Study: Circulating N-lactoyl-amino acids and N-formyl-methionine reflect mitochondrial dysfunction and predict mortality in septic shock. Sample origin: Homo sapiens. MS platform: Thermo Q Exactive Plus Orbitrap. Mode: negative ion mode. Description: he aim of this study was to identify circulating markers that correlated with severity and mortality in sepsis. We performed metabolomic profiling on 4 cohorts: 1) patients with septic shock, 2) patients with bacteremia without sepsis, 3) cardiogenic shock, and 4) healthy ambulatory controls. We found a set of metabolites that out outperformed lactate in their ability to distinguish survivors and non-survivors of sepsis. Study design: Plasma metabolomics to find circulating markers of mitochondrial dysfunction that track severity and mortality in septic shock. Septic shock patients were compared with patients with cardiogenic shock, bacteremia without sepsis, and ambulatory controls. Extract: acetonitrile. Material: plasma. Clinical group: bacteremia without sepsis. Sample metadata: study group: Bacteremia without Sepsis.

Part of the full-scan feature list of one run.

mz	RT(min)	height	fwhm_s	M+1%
194.906	3.87	7.4e5	11	-
116.929	3.87	6.6e5	14	-
307.013	3.87	5.9e5	6	-
336.073	3.87	5.8e5	6	15
511.291	3.87	5.5e5	6	28
213.017	3.87	4.3e5	9	-
220.971	3.87	3.2e5	19	-
303.050	3.87	2.6e5	8	-
219.037	3.87	2.3e5	10	-
193.035	3.87	1.9e5	8	-
137.892	3.87	1.8e5	23	-
509.276	3.87	1.6e5	6	-
332.077	3.87	1.5e5	6	-
222.968	3.87	1.4e5	14	-
215.015	3.87	1.4e5	9	-
166.984	3.87	1.3e5	16	-
195.906	3.87	1.1e5	9	-
238.913	3.87	1.1e5	8	-
167.035	3.87	9.3e4	6	-
286.912	3.87	9.2e4	8	-
253.942	3.87	7.9e4	11	-
221.035	3.87	7.3e4	10	-
176.961	3.87	6.8e4	19	-
117.929	3.87	6.6e4	9	-
214.997	3.87	5.8e4	15	-
314.151	3.87	5.5e4	11	-
253.093	3.87	5.1e4	5	-
138.890	3.87	4.7e4	10	-
279.039	3.87	4.6e4	14	-
261.001	3.87	4.6e4	6	-
173.968	3.87	4.5e4	11	-
267.074	3.90	6.1e5	8	-
601.124	3.90	4.2e5	6	29
225.113	3.90	2.8e5	8	-
627.375	3.90	2.5e5	6	39
294.113	3.90	2.4e5	5	-
191.083	3.90	1.8e5	5	-
172.019	3.90	9.8e4	11	-
298.166	3.90	9.8e4	5	-
157.037	3.90	9.1e4	19	-
277.978	3.90	7.9e4	14	-
296.100	3.90	7.3e4	5	-
168.858	3.90	5.6e4	11	-
342.078	3.90	4.9e4	13	-
222.991	3.90	4.4e4	13	-
191.067	3.90	4.2e4	9	-
171.832	3.90	4.2e4	13	-
142.087	3.90	3.7e4	9	-
96.970	3.92	7.6e5	20	-
251.129	3.92	7.2e5	10	12
152.884	3.92	6.5e5	15	-
87.045	3.92	6.1e5	6	-
268.801	3.92	5.9e5	13	-
150.887	3.92	5.9e5	15	-
276.978	3.92	4.2e5	10	-
330.919	3.92	3.9e5	16	29
525.271	3.92	3.3e5	5	25
201.027	3.92	3.2e5	16	-
343.995	3.92	2.8e5	13	-
158.021	3.92	2.4e5	18	-
115.015	3.92	2.3e5	22	-
181.000	3.92	2.1e5	18	-
333.652	3.92	2.1e5	5	-
154.881	3.92	2.1e5	16	-
212.840	3.92	2.0e5	13	-
220.065	3.92	1.9e5	5	-
284.775	3.92	1.8e5	13	-
294.994	3.92	1.7e5	10	-
278.975	3.92	1.5e5	14	-
399.166	3.92	1.4e5	5	-
480.214	3.92	1.4e5	6	-
186.077	3.92	1.2e5	13	-
611.344	3.92	1.1e5	5	-
313.048	3.92	1.1e5	5	-
382.098	3.92	9.9e4	13	-
275.982	3.92	9.5e4	15	-
226.817	3.92	8.5e4	13	-
169.834	3.92	7.6e4	16	-
275.036	3.92	7.1e4	18	-
128.999	3.92	6.9e4	6	-
223.047	3.92	6.6e4	5	-
166.861	3.92	6.2e4	11	-
92.931	3.92	6.0e4	11	-
255.114	3.92	5.9e4	10	-
265.038	3.92	5.5e4	9	-
214.837	3.92	5.3e4	8	-
224.819	3.92	5.1e4	11	-
135.031	3.92	5.1e4	11	-
189.041	3.92	4.8e4	16	-
293.998	3.92	4.7e4	9	-
92.899	3.92	4.6e4	11	-
313.120	3.92	4.5e4	11	-
135.971	3.92	3.6e4	13	-
156.044	3.92	3.6e4	8	-
155.046	3.92	3.5e4	13	-
160.842	3.94	5.2e5	6	-
162.839	3.94	5.0e5	9	-
162.843	3.94	4.9e5	11	-
509.239	3.94	4.3e5	5	27
270.798	3.94	4.0e5	13	-
164.840	3.94	3.8e5	11	-
210.843	3.94	3.7e5	13	-
262.987	3.94	3.5e5	5	-
483.061	3.94	3.3e5	5	29
227.129	3.94	2.3e5	9	-
261.088	3.94	2.0e5	6	-
166.835	3.94	1.5e5	11	-
357.681	3.94	1.5e5	5	-
475.198	3.94	1.4e5	5	-
797.434	3.94	1.3e5	4	-
200.986	3.94	1.3e5	15	-
286.772	3.94	1.3e5	14	-
269.051	3.94	1.1e5	6	-
476.183	3.94	1.1e5	18	-
282.778	3.94	1.0e5	13	-
249.113	3.94	9.4e4	9	-
225.063	3.94	7.5e4	5	-
173.057	3.94	6.9e4	14	-
272.099	3.94	6.7e4	10	-
159.845	3.94	6.7e4	8	-
161.842	3.94	6.4e4	4	-
585.129	3.94	5.8e4	5	-
460.648	3.94	4.1e4	8	-
402.690	3.94	4.0e4	9	-
231.028	3.94	3.8e4	13	-
114.031	3.94	3.8e4	11	-
458.651	3.94	3.5e4	6	-
201.054	3.96	5.6e5	8	-
208.845	3.96	2.9e5	14	-
229.145	3.96	2.4e5	8	-
203.051	3.96	1.9e5	8	-
118.918	3.96	1.2e5	14	-
329.923	3.96	1.0e5	10	-
325.081	3.96	8.4e4	8	-
184.062	3.96	8.2e4	6	-
207.008	3.96	7.0e4	5	-
276.932	3.96	7.0e4	15	-
342.734	3.96	6.7e4	10	-
480.178	3.96	4.7e4	11	-
288.769	3.96	4.6e4	11	-
442.677	3.96	4.1e4	6	-
228.814	3.96	3.7e4	8	-
160.062	3.98	6.7e5	6	-
266.804	3.98	3.5e5	14	-
99.046	3.98	3.4e5	6	-
98.967	3.98	2.8e5	23	-
173.004	3.98	2.5e5	8	-
326.760	3.98	1.8e5	11	-
130.957	3.98	1.6e5	8	-
293.176	3.98	1.6e5	13	-
328.757	3.98	1.5e5	11	-
272.795	3.98	1.4e5	13	-
99.009	3.98	1.1e5	10	-
175.001	3.98	1.0e5	8	-
158.003	3.98	1.0e5	10	-
236.057	3.98	1.0e5	6	-
121.944	3.98	9.4e4	12	-
324.763	3.98	7.8e4	11	-
127.002	3.98	6.9e4	15	-
384.719	3.98	6.8e4	8	-
344.731	3.98	6.5e4	11	-
386.716	3.98	6.4e4	9	-
132.954	3.98	6.3e4	6	-
192.023	3.98	5.8e4	8	-
330.754	3.98	5.8e4	11	-
444.674	3.98	5.8e4	8	-
143.035	3.98	4.6e4	8	-
170.833	3.98	3.9e4	9	-
388.713	3.98	3.5e4	6	-
232.976	4.00	4.0e5	6	-
131.071	4.00	2.0e5	15	-
195.053	4.00	9.9e4	5	-
401.182	4.00	7.5e4	14	-
329.153	4.00	6.3e4	14	-
443.156	4.02	3.4e5	9	23
124.002	4.02	1.9e5	18	-
261.008	4.02	1.7e5	9	-
182.032	4.02	1.7e5	18	-
215.068	4.02	1.3e5	11	-
273.108	4.02	8.9e4	5	-
250.982	4.02	6.5e4	16	-
134.047	4.02	5.9e4	18	-
171.078	4.02	3.7e4	8	-
80.917	4.02	3.1e4	5	-
84.951	4.04	7.2e5	20	-
227.104	4.04	6.7e5	5	-
133.051	4.04	5.2e5	7	-
185.022	4.04	1.2e5	6	-
199.171	4.04	5.3e4	31	-
221.067	4.04	3.5e4	6	-
74.962	4.04	3.2e4	6	-
121.030	4.06	6.4e5	7	8
327.652	4.06	6.3e5	6	33
261.041	4.06	5.6e5	7	-
507.224	4.06	5.5e5	6	-
241.027	4.06	4.8e5	7	-
188.056	4.06	4.6e5	6	-
239.059	4.06	3.0e5	7	-
243.018	4.06	2.4e5	5	-
147.030	4.06	2.2e5	12	-
